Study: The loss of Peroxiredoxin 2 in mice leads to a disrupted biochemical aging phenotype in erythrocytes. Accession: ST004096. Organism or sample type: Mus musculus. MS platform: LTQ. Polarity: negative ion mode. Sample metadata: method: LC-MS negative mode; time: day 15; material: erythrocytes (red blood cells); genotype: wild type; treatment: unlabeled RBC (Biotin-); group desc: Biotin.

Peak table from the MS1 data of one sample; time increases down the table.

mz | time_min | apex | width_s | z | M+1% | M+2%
639.6 | 6.10 | 2.3e3 | 4 | - | - | -
335.4 | 6.10 | 2.1e3 | 9 | - | - | -
338.8 | 6.10 | 1.0e4 | 3 | - | - | -
330.6 | 6.10 | 9.3e3 | 2 | - | - | -
505.6 | 6.10 | 7.3e3 | 11 | - | - | -
722.2 | 6.10 | 5.3e3 | 6 | - | - | -
849.1 | 6.10 | 5.0e3 | 6 | - | - | -
400.2 | 6.10 | 4.3e3 | 9 | - | - | -
895.2 | 6.10 | 3.6e3 | 13 | - | - | -
679.5 | 6.10 | 3.1e3 | 3 | - | - | -
322.4 | 6.10 | 2.5e3 | 6 | - | - | -
633.9 | 6.10 | 2.5e3 | 10 | - | - | -
594.4 | 6.10 | 2.5e3 | 5 | - | - | -
835.6 | 6.11 | 1.3e4 | 14 | - | - | -
187.2 | 6.11 | 1.2e4 | 34 | - | - | -
352.4 | 6.11 | 8.0e3 | 6 | - | - | -
314.6 | 6.11 | 6.4e3 | 7 | - | - | -
777.5 | 6.11 | 5.4e3 | 3 | - | - | -
265.3 | 6.11 | 4.5e3 | 10 | - | - | -
863.7 | 6.11 | 4.3e3 | 3 | - | - | -
371.5 | 6.11 | 3.9e3 | 2 | - | - | -
449.5 | 6.11 | 3.8e3 | 5 | - | - | -
432.6 | 6.11 | 3.6e3 | 8 | - | - | -
535.6 | 6.11 | 3.4e3 | 8 | - | - | -
627.2 | 6.11 | 3.2e3 | 11 | - | - | -
746.6 | 6.11 | 3.1e3 | 4 | - | - | -
379.4 | 6.11 | 2.7e3 | 6 | - | - | -
737.5 | 6.11 | 2.4e3 | 3 | - | - | -
906.9 | 6.11 | 2.3e3 | 2 | - | - | -
562.6 | 6.11 | 2.0e3 | 7 | - | - | -
827.6 | 6.11 | 1.8e3 | 6 | - | - | -
336.5 | 6.11 | 1.8e3 | 8 | - | - | -
381.4 | 6.12 | 1.1e4 | 11 | - | - | -
464.5 | 6.12 | 7.2e3 | 15 | - | - | -
392.8 | 6.12 | 6.5e3 | 7 | - | - | -
385.5 | 6.12 | 5.7e3 | 4 | - | - | -
680.4 | 6.12 | 4.9e3 | 3 | - | - | -
779.6 | 6.12 | 4.9e3 | 5 | - | - | -
431.4 | 6.12 | 4.8e3 | 14 | - | - | -
843.4 | 6.12 | 4.3e3 | 3 | - | - | -
